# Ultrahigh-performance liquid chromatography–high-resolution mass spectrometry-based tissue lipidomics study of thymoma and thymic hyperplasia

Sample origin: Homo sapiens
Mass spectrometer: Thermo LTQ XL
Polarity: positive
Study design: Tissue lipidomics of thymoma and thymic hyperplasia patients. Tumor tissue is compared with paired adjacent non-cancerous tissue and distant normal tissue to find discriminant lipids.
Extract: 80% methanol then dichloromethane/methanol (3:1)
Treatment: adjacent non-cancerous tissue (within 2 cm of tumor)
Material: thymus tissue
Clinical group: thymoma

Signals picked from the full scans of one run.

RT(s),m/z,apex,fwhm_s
66,554.174,1.1e4,6
66,414.392,8.0e3,6
66,755.527,4.4e3,5
66,150.112,3.7e3,10
67,378.357,2.0e4,5
67,103.111,1.9e4,22
67,584.471,1.6e4,8
67,450.356,1.6e4,5
67,311.013,1.2e4,17
67,672.522,1.1e4,8
67,808.566,1.1e4,6
67,235.169,1.1e4,4
67,232.190,1.0e4,6
67,526.311,9.8e3,6
67,508.374,9.7e3,7
67,711.500,7.5e3,5
67,298.346,7.4e3,7
67,438.295,6.4e3,5
67,733.514,6.2e3,5
67,333.299,5.7e3,5
67,364.356,4.4e3,4
68,376.318,2.4e4,7
68,628.496,1.2e4,9
68,380.351,7.1e3,6
68,413.384,6.9e3,5
68,532.338,5.2e3,11
68,334.331,5.0e3,5
68,388.392,4.9e3,8
68,469.329,4.8e3,6
68,370.403,4.6e3,5
68,306.278,4.6e3,7
68,676.453,3.7e3,5
69,477.346,4.1e4,4
69,540.444,2.3e4,8
69,532.397,2.2e4,5
69,427.424,2.2e4,6
69,100.111,1.8e4,12
69,504.366,1.3e4,5
69,574.409,1.1e4,5
69,667.475,9.4e3,6
69,306.300,7.9e3,10
69,151.096,6.5e3,6
69,554.438,6.2e3,5
69,274.269,5.8e3,8
69,806.550,5.7e3,7
69,684.201,3.9e3,17
70,145.169,7.4e4,15
70,436.341,3.7e4,14
70,116.143,3.1e4,15
70,270.316,2.4e4,5
70,645.462,1.8e4,4
70,115.122,1.5e4,15
70,324.216,1.2e4,10
70,516.424,8.8e3,15
70,488.298,7.8e3,5
70,689.487,6.2e3,7
70,422.372,6.2e3,4
70,416.372,6.0e3,6
70,113.070,6.0e3,11
70,558.352,5.7e3,7
70,221.060,5.4e3,15
70,274.281,5.2e3,8
70,238.095,5.2e3,10
70,124.039,3.7e3,10
70,139.122,3.5e3,15
70,240.180,3.4e3,6
70,276.281,3.4e3,8
71,117.138,6.6e4,20
71,372.346,3.9e4,5
71,452.393,3.6e4,5
71,103.122,2.7e4,18
71,623.449,1.4e4,7
71,600.423,4.7e3,6
71,143.154,4.0e3,17
72,273.253,2.8e4,6
72,436.397,3.7e3,4
73,516.366,2.6e4,5
73,408.366,2.4e4,11
73,601.436,1.1e4,6
73,579.423,8.4e3,6
73,422.347,7.9e3,5
73,557.410,6.7e3,7
73,399.320,4.3e3,7
74,256.263,6.2e4,6
74,459.413,2.8e4,6
74,393.205,1.1e4,5
74,457.329,6.7e3,6
74,244.177,6.0e3,6
74,397.236,5.9e3,5
74,432.245,5.8e3,8
74,107.847,5.2e3,6
74,417.367,5.2e3,21
74,198.725,4.7e3,22
75,191.143,7.6e4,12
75,537.533,3.4e4,5
75,149.132,3.3e4,6
75,107.085,3.1e4,12
75,131.085,3.0e4,11
75,209.177,2.2e4,12
75,488.334,1.5e4,5
75,439.319,1.1e4,5
75,109.101,9.7e3,11
75,114.091,9.7e3,12
75,454.361,7.3e3,6
75,128.106,5.9e3,14
75,164.151,5.7e3,11
75,550.384,4.9e3,8
75,429.340,4.3e3,9
75,1096.789,3.7e3,4
75,237.184,3.5e3,9
76,368.315,1.2e4,10
76,147.116,9.8e3,11
76,105.069,5.3e3,13
76,429.346,4.6e3,10
76,251.181,4.4e3,10
76,127.075,4.3e3,12
76,665.574,3.8e3,5
76,431.350,3.7e3,11
76,448.183,3.3e3,5
77,428.409,5.4e4,6
77,327.336,1.1e4,5
77,366.230,9.6e3,8
77,535.398,6.8e3,7
77,458.303,6.4e3,9
77,1052.760,5.5e3,7
77,365.344,3.8e3,11
78,507.269,1.7e4,7
78,196.836,1.4e4,16
78,244.184,1.2e4,10
78,917.782,1.2e4,6
78,585.531,1.0e4,6
78,198.719,8.2e3,15
78,513.384,6.5e3,6
78,258.279,6.1e3,11
78,523.243,5.9e3,8
78,1008.737,5.2e3,5
78,409.370,5.2e3,8
78,254.211,4.5e3,6
78,556.528,4.1e3,5
78,258.206,4.0e3,9
78,286.237,3.7e3,14
79,304.261,6.4e4,5
79,408.294,1.2e4,9
79,682.516,1.0e4,7
79,408.289,7.5e3,6
79,244.200,6.8e3,12
79,236.167,5.1e3,9
79,228.215,5.0e3,12
79,285.184,4.6e3,4
79,964.710,4.5e3,7
79,413.265,4.3e3,27
79,117.069,4.0e3,10
80,667.596,4.1e4,10
80,208.169,2.0e4,11
80,228.203,1.6e4,12
80,221.175,1.3e4,5
80,266.172,1.2e4,5
80,175.148,8.5e3,7
80,634.535,8.4e3,4
80,966.789,7.7e3,6
80,689.578,7.6e3,6
80,413.322,4.3e3,4
80,1077.849,3.7e3,4
80,453.165,3.6e3,13
80,313.273,3.5e3,5
81,250.177,6.4e4,9
81,353.265,3.9e4,5
81,707.500,3.6e4,5
81,181.158,3.5e4,6
81,686.571,3.5e4,6
81,198.185,3.3e4,6
81,445.373,3.3e4,7
81,685.516,2.8e4,6
81,690.530,2.6e4,6
81,174.135,2.3e4,6
81,508.337,2.1e4,11
81,415.235,1.9e4,9
81,193.158,1.8e4,5
81,362.302,1.3e4,6
81,111.080,1.3e4,5
81,444.377,1.2e4,5
81,249.169,1.1e4,5
81,437.192,1.1e4,10
81,105.042,9.5e3,7
81,745.509,9.4e3,6
81,685.574,8.6e3,6
81,331.284,7.8e3,5
81,121.101,7.7e3,11
81,222.183,7.5e3,4
81,406.327,6.7e3,6
81,230.202,6.3e3,7
81,308.294,6.2e3,7
81,220.167,5.8e3,4
81,706.502,5.6e3,5
81,453.297,5.5e3,7
81,340.393,4.9e3,7
81,133.100,4.8e3,12
81,430.362,4.7e3,9
81,966.025,4.7e3,15
81,934.634,4.5e3,9
